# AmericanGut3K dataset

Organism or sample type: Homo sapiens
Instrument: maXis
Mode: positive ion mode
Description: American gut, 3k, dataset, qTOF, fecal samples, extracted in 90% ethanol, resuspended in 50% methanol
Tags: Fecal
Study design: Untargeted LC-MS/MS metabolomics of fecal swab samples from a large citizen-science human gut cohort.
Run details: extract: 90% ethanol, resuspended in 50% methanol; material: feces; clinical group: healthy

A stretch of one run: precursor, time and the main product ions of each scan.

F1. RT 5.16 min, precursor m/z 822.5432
87.0443/3;
89.0595/10;
133.0844/7;
171.1364/100;
172.1397/8;
177.1125/5;
215.1643/3;
805.5153/3;
806.5231/2;
822.5446/57

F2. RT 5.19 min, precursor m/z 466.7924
83.0133/3;
89.0585/8;
124.0761/3;
127.1097/9;
133.0845/12;
145.1016/3;
151.9874/5;
153.1255/3;
166.0814/5;
171.1364/100;
172.1403/5;
214.1167/3;
221.1355/7;
227.1458/4;
233.1326/3;
251.1641/5;
273.1699/4;
283.1776/4;
285.2426/4;
317.2012/7;
337.1148/4;
347.1803/9;
384.2202/4;
386.2032/4;
391.1464/7;
408.2064/3;
409.1610/10;
465.2809/3

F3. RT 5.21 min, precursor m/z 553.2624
79.0548/5;
93.0677/4;
145.0961/8;
171.1405/15;
173.1306/53;
174.1353/12;
212.0611/4;
213.1613/4;
231.1782/5;
233.1548/8;
251.1597/4;
313.1805/7;
369.8988/4;
373.1947/4;
375.1853/5;
415.2450/5;
435.2009/12;
473.2332/20;
474.2363/14;
493.2361/18;
494.2449/5;
495.2157/15;
522.2667/4;
527.6506/4;
550.2808/4;
551.2492/17;
551.3015/5;
553.2640/100

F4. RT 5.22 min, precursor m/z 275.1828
82.0753/8;
125.0676/4;
130.0645/4;
144.0420/5;
159.0655/100;
160.0720/12;
162.0527/23;
163.0574/5;
168.0893/4;
172.0753/15;
173.0767/11;
175.0635/4;
175.1472/5;
176.0676/8;
185.0729/5;
186.0887/38;
187.0900/4;
200.1068/5;
214.1162/10;
215.1210/5;
233.1357/5;
246.1851/4;
256.2661/4;
257.9465/12;
258.1183/4;
263.9734/4;
271.7852/5;
275.1839/82

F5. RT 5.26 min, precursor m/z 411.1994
83.0062/4;
105.0677/5;
108.9506/4;
132.1574/5;
133.0834/4;
149.1351/19;
153.0542/4;
165.1277/6;
169.0996/4;
177.1260/7;
235.1359/8;
250.1028/7;
251.1723/4;
263.2063/4;
281.0131/4;
289.1749/4;
290.1747/5;
291.1589/9;
292.1499/4;
349.1930/17;
351.1779/17;
369.2204/6;
387.1420/4;
395.8759/4;
406.1505/4;
409.2188/55;
409.3222/6;
411.2004/100

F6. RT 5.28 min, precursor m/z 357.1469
81.0325/3;
97.0457/5;
119.0474/4;
119.0851/10;
121.0615/6;
145.0652/10;
149.0701/8;
179.0578/5;
181.1010/5;
183.1145/4;
201.1609/3;
212.2356/4;
229.0936/5;
235.1973/4;
241.1242/4;
245.1734/4;
277.2112/6;
289.1277/4;
301.1895/4;
301.2567/4;
307.1283/3;
323.2383/4;
339.2997/3;
340.2672/5;
341.2043/12;
355.1159/5;
355.2418/3;
357.1464/100

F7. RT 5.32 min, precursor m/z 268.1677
74.9322/2;
98.9840/9;
109.0967/1;
121.0972/2;
132.1280/2;
137.0737/3;
145.0506/4;
154.0690/1;
158.0546/2;
159.0668/12;
167.0670/2;
172.0748/4;
183.0442/1;
183.0674/6;
184.0762/8;
185.0748/2;
186.0908/2;
191.0725/2;
196.0595/2;
196.0779/2;
197.0805/3;
199.0935/4;
207.1413/1;
210.0895/17;
211.0997/12;
224.1129/2;
249.1839/2;
268.1679/100

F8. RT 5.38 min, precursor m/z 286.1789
83.0849/5;
125.0567/2;
132.0428/3;
146.0562/3;
158.0621/3;
159.0681/10;
160.1249/3;
171.0692/2;
172.0730/5;
173.0781/2;
175.0618/5;
176.0704/2;
183.0639/6;
184.0740/10;
185.0779/6;
186.0924/3;
187.1129/2;
188.0272/2;
197.8174/3;
198.0931/5;
199.0914/3;
205.0215/2;
214.0811/2;
226.1280/2;
243.1380/2;
261.0498/2;
284.1967/3;
286.1796/100

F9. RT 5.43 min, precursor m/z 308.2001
93.0702/8;
98.9826/10;
99.9875/8;
138.0622/7;
145.0543/8;
153.0022/7;
158.0597/12;
159.0667/52;
160.0769/7;
168.0784/10;
172.0693/21;
174.0519/6;
183.0689/6;
184.0748/91;
185.0577/6;
185.0866/9;
186.0903/6;
197.0650/7;
198.0877/34;
203.1868/7;
206.0823/9;
209.0834/8;
210.0930/23;
212.1059/6;
226.1144/7;
264.1356/7;
271.1583/7;
308.1998/100

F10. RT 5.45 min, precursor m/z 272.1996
87.0679/1;
119.0872/1;
124.0863/1;
130.0671/1;
157.1023/1;
159.0668/12;
160.0389/1;
160.0703/4;
161.0799/1;
168.0803/1;
172.0748/7;
173.0793/2;
174.0922/1;
176.0172/1;
177.1622/1;
183.0619/1;
184.0752/4;
185.0796/5;
186.0839/2;
187.0832/1;
198.1371/1;
217.0632/1;
254.2040/1;
254.2463/1;
255.2584/2;
263.1399/1;
270.1858/8;
272.1999/100

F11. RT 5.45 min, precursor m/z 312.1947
130.0637/4;
134.0446/3;
137.0546/3;
156.0777/4;
158.0596/7;
159.0673/24;
160.0743/6;
163.0615/3;
172.0747/25;
173.0831/8;
176.0652/3;
184.0762/26;
185.0825/17;
186.0827/4;
187.0963/3;
188.0708/3;
196.0694/8;
198.0905/4;
199.1001/5;
200.0644/5;
209.0827/4;
212.1085/3;
217.0716/4;
240.1374/3;
294.1829/4;
310.1785/53;
310.2323/3;
312.1930/100

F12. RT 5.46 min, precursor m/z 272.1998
130.0616/1;
159.0661/10;
160.0726/2;
168.0827/1;
172.0762/7;
173.0811/2;
184.0754/3;
185.0810/3;
186.0878/3;
187.0950/1;
270.1837/6;
272.2001/100

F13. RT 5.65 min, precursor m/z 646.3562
90.0646/6;
98.0586/7;
144.0667/9;
162.0485/9;
162.0742/100;
163.0781/6;
170.0991/6;
199.1490/8;
227.1783/6;
241.1512/6;
260.1719/8;
265.1999/7;
284.2049/7;
313.2737/83;
314.2747/38;
325.2735/7;
331.2696/6;
335.1623/13;
394.2765/10;
467.2752/32;
484.2600/7;
504.8455/6;
626.4186/6;
636.8657/7;
643.3923/13;
643.4234/13;
644.0115/31;
646.3597/67

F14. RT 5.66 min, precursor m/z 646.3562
119.0863/12;
124.1177/9;
144.0652/14;
155.0006/10;
162.0752/74;
191.1741/8;
207.1423/8;
219.1382/8;
222.0446/14;
260.1663/8;
287.1767/8;
313.2739/100;
314.2764/33;
318.1675/8;
335.1646/13;
367.9933/8;
384.1141/8;
389.2611/12;
467.2719/10;
485.2834/9;
527.2753/9;
571.3020/11;
585.3101/8;
587.3225/8;
643.3132/20;
643.4022/22;
644.0149/16;
646.3570/63

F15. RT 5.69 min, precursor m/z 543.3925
89.0593/4;
133.0840/5;
199.1681/100;
200.1715/14;
525.3632/19;
526.3674/6;
543.3934/9

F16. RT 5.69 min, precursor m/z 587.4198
89.0586/5;
133.0841/6;
199.1681/100;
200.1724/12;
569.3893/17;
570.3947/6;
587.4195/13

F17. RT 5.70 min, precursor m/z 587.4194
89.0588/5;
133.0846/5;
177.1107/3;
199.1679/100;
200.1715/12;
569.3884/21;
570.3941/8;
587.4201/17

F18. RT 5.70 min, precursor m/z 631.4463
89.0585/4;
133.0845/5;
199.1681/100;
200.1717/13;
613.4167/13;
614.4188/4;
631.4455/17

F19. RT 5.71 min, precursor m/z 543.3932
89.0590/3;
133.0851/4;
177.1106/2;
199.1680/100;
200.1711/13;
525.3621/20;
526.3677/5;
543.3926/8

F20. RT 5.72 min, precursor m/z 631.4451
89.0583/6;
133.0840/5;
177.1115/3;
199.1678/100;
200.1716/12;
463.2521/2;
613.4156/15;
614.4201/5;
631.4474/18

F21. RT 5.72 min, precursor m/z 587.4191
89.0581/6;
133.0843/4;
177.1123/2;
199.1678/100;
200.1720/13;
419.2266/2;
569.3889/15;
570.3952/4;
587.4185/14

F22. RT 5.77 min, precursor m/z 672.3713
133.0841/4;
144.0641/10;
155.0120/6;
162.0749/61;
163.0777/8;
173.0186/7;
185.1307/4;
199.1677/30;
200.1739/4;
227.2039/4;
229.0439/4;
247.2373/4;
284.1618/5;
299.2019/6;
327.2749/4;
339.2873/100;
340.2924/25;
344.2150/4;
493.3005/14;
511.3076/13;
549.2590/7;
609.3102/9;
610.2932/4;
669.2499/4;
669.3071/25;
670.3252/10;
670.4264/6;
672.3723/75

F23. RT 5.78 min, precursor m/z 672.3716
89.0589/5;
144.0660/9;
162.0746/70;
163.0811/7;
181.0979/3;
188.1027/4;
199.1671/6;
227.1834/5;
285.1535/3;
318.2239/3;
339.2884/100;
340.2909/23;
349.1814/5;
475.2916/6;
489.2441/7;
493.2908/18;
494.2861/4;
511.3013/8;
512.3022/3;
516.2448/3;
549.2681/6;
609.2825/4;
669.2236/4;
669.3087/22;
669.3495/12;
669.3947/4;
670.3210/13;
672.3716/95

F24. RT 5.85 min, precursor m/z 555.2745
89.0579/19;
101.0579/16;
115.0561/15;
117.0646/10;
133.0981/11;
159.1145/23;
166.0453/12;
172.0140/13;
182.0813/15;
197.0251/10;
208.0947/11;
210.0777/53;
236.0887/47;
250.1051/18;
280.2657/10;
291.1055/14;
345.2591/13;
357.1813/13;
359.1768/13;
362.1734/14;
393.2119/12;
460.3365/10;
473.3433/17;
487.2600/21;
495.2445/13;
552.3987/13;
553.3118/39;
555.2797/100

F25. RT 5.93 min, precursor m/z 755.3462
89.0584/5;
93.0678/3;
97.1027/4;
119.0838/3;
121.0982/3;
133.1060/4;
145.0975/6;
147.1153/3;
157.0999/3;
159.1172/4;
171.1190/3;
171.1389/4;
177.1250/3;
183.1164/3;
215.1262/7;
253.1948/16;
254.1931/4;
515.2676/6;
573.3096/4;
635.3033/10;
693.3459/4;
695.3267/27;
696.3322/9;
697.3270/4;
751.3843/6;
753.3723/27;
753.4984/97;
755.3491/100

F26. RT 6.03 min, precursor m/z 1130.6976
127.0695/2;
173.0902/3;
205.0964/2;
216.0584/2;
308.3018/3;
329.2529/2;
339.2888/36;
340.2937/14;
462.3012/6;
462.4091/2;
463.2940/4;
476.2855/2;
480.3080/100;
481.3099/27;
482.3170/7;
526.7864/2;
617.0732/2;
776.8553/2;
847.4985/2

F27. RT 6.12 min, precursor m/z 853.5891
117.0889/4;
160.1171/2;
166.0729/2;
178.1174/3;
200.1785/2;
209.0843/2;
224.1454/2;
232.1317/2;
239.1806/2;
279.1629/2;
515.2811/3;
524.2805/2;
558.5515/2;
616.3510/2;
667.8539/3;
729.8790/2;
735.3414/2;
785.4558/2;
793.3635/5;
830.4839/2;
836.4320/2;
849.5502/6;
849.6219/8;
850.4623/4;
850.5610/9;
850.6479/5;
851.9938/2;
853.5888/100

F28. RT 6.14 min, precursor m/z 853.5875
144.0925/2;
159.1214/3;
175.0894/2;
178.1225/2;
199.1279/2;
224.1528/2;
271.1590/3;
289.2006/2;
304.1540/2;
351.2979/2;
372.2344/2;
377.9620/2;
427.3698/2;
473.2399/2;
620.4534/2;
635.6713/2;
671.4844/2;
793.3538/4;
795.3691/3;
836.5548/2;
849.5419/3;
849.6376/2;
849.8384/2;
850.5686/2;
850.6292/3;
851.4256/3;
851.5424/3;
853.5881/100

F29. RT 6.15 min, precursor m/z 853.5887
117.0851/2;
131.0842/3;
133.0841/4;
166.0916/4;
177.1147/4;
189.0616/2;
194.1076/2;
197.1342/3;
210.1120/2;
219.1246/2;
291.2278/4;
315.1725/2;
343.9904/2;
385.1690/3;
490.2953/2;
496.1712/2;
512.2479/2;
600.8857/3;
782.0094/2;
793.3514/3;
794.3943/2;
795.8972/2;
849.5797/3;
850.5378/3;
850.6238/3;
851.4900/2;
851.5691/2;
853.5881/100

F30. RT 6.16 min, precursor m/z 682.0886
89.0580/100;
117.0908/24;
127.1454/34;
131.0701/20;
133.0851/69;
135.0784/17;
166.0903/19;
177.1107/52;
199.1028/21;
210.1176/22;
221.1359/43;
247.2089/18;
254.1434/27;
291.2282/45;
322.1885/17;
324.7572/15;
359.2190/21;
451.2310/22;
599.4341/17;
676.0716/16;
678.9478/38;
679.4278/39;
679.4557/35;
679.9730/15;
680.0988/36;
680.3737/23;
680.4388/53;
682.0809/57

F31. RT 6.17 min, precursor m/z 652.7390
87.0416/48;
89.0592/81;
102.0669/19;
133.0824/76;
144.0751/20;
149.0955/24;
166.0901/23;
177.1134/75;
188.1080/39;
210.1156/25;
221.1382/33;
232.1279/40;
243.1546/30;
247.2013/30;
265.1633/19;
291.2374/31;
295.1540/22;
315.1892/21;
333.7284/22;
407.2014/25;
537.2891/21;
603.3617/42;
645.4097/27;
645.7305/21;
647.0677/23;
650.7516/87;
651.0876/30;
652.7316/100

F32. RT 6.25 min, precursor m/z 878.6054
89.0588/7;
133.0850/9;
177.1108/2;
227.1993/100;
228.2026/16;
878.6069/55

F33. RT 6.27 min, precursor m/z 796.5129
227.1990/3;
228.2037/2;
595.3300/3;
792.5554/2;
793.4762/3;
793.5654/1;
793.9807/3;
794.4769/1;
796.5131/100

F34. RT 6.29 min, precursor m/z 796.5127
89.0595/1;
227.1990/3;
228.2010/2;
595.3310/3;
792.5591/3;
793.4808/2;
793.5638/2;
796.5132/100

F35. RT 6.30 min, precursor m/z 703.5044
89.0587/6;
133.0847/7;
177.1106/3;
227.1996/100;
228.2027/16;
507.2793/2;
685.4743/10;
686.4772/3;
703.5045/22

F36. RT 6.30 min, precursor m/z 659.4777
89.0587/5;
133.0845/6;
177.1108/2;
227.1994/100;
228.2028/16;
641.4483/10;
642.4509/3;
659.4786/16

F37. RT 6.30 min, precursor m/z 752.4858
227.1994/3;
228.2014/1;
551.3032/4;
748.5348/2;
749.4500/2;
752.4863/100

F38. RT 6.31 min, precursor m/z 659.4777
89.0590/6;
133.0847/6;
177.1110/3;
227.1995/100;
228.2029/15;
229.2057/2;
463.2533/2;
641.4475/9;
642.4506/3;
659.4782/15

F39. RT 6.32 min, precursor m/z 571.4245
89.0588/4;
133.0847/4;
177.1113/2;
227.1996/100;
228.2025/17;
553.3950/17;
554.3975/6;
571.4249/10

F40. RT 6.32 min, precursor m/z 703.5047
89.0582/5;
133.0849/6;
177.1110/3;
227.1992/100;
228.2027/18;
641.4469/3;
685.4745/8;
686.4738/2;
703.5047/20

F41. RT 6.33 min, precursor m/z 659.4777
89.0590/5;
133.0845/6;
177.1108/2;
227.1996/100;
228.2029/18;
463.2520/2;
641.4473/9;
642.4500/3;
659.4794/14

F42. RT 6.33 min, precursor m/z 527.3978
89.0583/3;
133.0848/3;
227.1994/100;
228.2030/16;
509.3684/17;
510.3711/5;
527.3970/6

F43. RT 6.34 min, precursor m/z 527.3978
89.0588/2;
133.0846/3;
227.1994/100;
228.2026/16;
509.3688/16;
510.3718/5;
527.3983/5

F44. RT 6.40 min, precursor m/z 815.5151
89.0581/2;
102.0649/1;
131.0648/1;
133.0856/2;
188.1060/1;
227.1967/1;
232.1408/1;
235.1389/1;
243.1236/1;
267.8038/1;
291.2262/1;
375.2004/1;
452.2844/1;
567.3043/1;
632.3668/1;
729.4200/1;
730.4084/1;
751.3798/1;
752.4025/1;
811.4071/3;
811.5631/5;
812.4146/3;
812.4651/1;
812.5620/3;
813.4136/1;
813.4562/1;
813.5720/1;
815.5154/100

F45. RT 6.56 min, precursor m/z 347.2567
79.0525/10;
81.0700/11;
83.0842/16;
91.0539/18;
95.0839/22;
105.0680/15;
107.0835/22;
109.0989/12;
117.0695/12;
119.0841/17;
121.1001/26;
131.0835/16;
135.1172/13;
145.1013/13;
147.1167/14;
159.1155/19;
161.1305/18;
171.1172/10;
173.1313/12;
179.1410/17;
187.1505/10;
247.1686/12;
249.1845/14;
289.2185/11;
311.2350/17;
329.2475/100;
330.2516/15;
347.2601/88

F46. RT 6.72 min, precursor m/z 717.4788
89.0576/2;
124.0758/1;
133.0885/1;
135.1131/1;
143.0764/1;
177.1126/2;
184.0759/2;
184.1412/1;
227.2019/2;
228.1981/1;
307.2652/1;
309.2715/1;
326.2786/1;
343.2216/1;
359.2814/1;
369.2454/2;
394.2108/1;
420.2177/1;
655.6177/1;
677.4274/1;
709.2193/1;
714.5473/2;
714.9158/1;
715.4077/2;
715.4423/1;
715.5155/2;
715.9554/1;
717.4778/100

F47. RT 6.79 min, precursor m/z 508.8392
85.0980/2;
89.0595/9;
133.0850/12;
137.1284/2;
155.0982/2;
177.1103/6;
188.1036/5;
210.1120/3;
211.2053/6;
221.1476/4;
227.1991/18;
255.2303/100;
256.2347/26;
333.1877/3;
387.2472/3;
500.3364/3;
500.8276/4;
507.2969/10

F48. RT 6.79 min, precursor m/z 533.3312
89.0580/4;
115.0695/2;
122.0608/2;
131.0664/2;
133.0849/8;
135.1149/2;
155.1035/2;
166.0966/3;
227.1990/3;
251.1973/2;
255.2300/68;
256.2338/6;
257.2361/2;
289.1568/3;
294.9672/2;
307.2631/2;
325.2649/3;
333.1805/2;
359.1956/3;
377.2182/2;
417.7469/2;
514.3161/2;
522.3419/7;
522.8689/2;
530.3040/4;
530.8535/2;
531.3857/21;
533.3312/100

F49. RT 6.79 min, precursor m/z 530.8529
89.0580/12;
97.1035/2;
102.0647/5;
117.0857/3;
133.0855/10;
155.1005/4;
166.0884/6;
175.0963/3;
177.1113/4;
199.0941/3;
210.1206/4;
221.1390/4;
232.1232/3;
235.2427/2;
243.7305/3;
255.2299/100;
256.2386/16;
257.2403/3;
298.1738/5;
316.1753/2;
324.1268/2;
355.2498/3;
377.2160/3;
469.7993/2;
522.3408/9;
528.3531/3;
529.2984/10;
530.8517/12

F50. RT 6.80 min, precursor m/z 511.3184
89.0579/4;
90.0610/2;
117.0890/2;
133.0845/6;
139.1079/1;
144.0764/2;
175.1331/2;
177.1115/3;
186.1247/1;
211.2134/2;
227.2003/27;
228.2024/5;
232.1284/1;
255.2307/51;
256.2364/10;
271.1569/1;
309.1899/2;
334.1910/1;
337.2343/1;
500.3256/4;
500.8287/3;
508.2954/1;
508.3546/1;
508.8442/4;
509.3439/4;
511.3179/100

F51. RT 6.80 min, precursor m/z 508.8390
89.0586/7;
95.0895/2;
107.0688/2;
117.0924/3;
133.0858/11;
166.0884/2;
177.1051/3;
188.1014/3;
211.2075/3;
227.1987/28;
228.2017/4;
232.1290/2;
254.1414/4;
255.2306/100;
256.2353/13;
327.2036/2;
387.2437/3;
500.3228/2;
500.8209/4;
506.3162/2;
506.8616/2;
507.2852/8;
508.8382/7
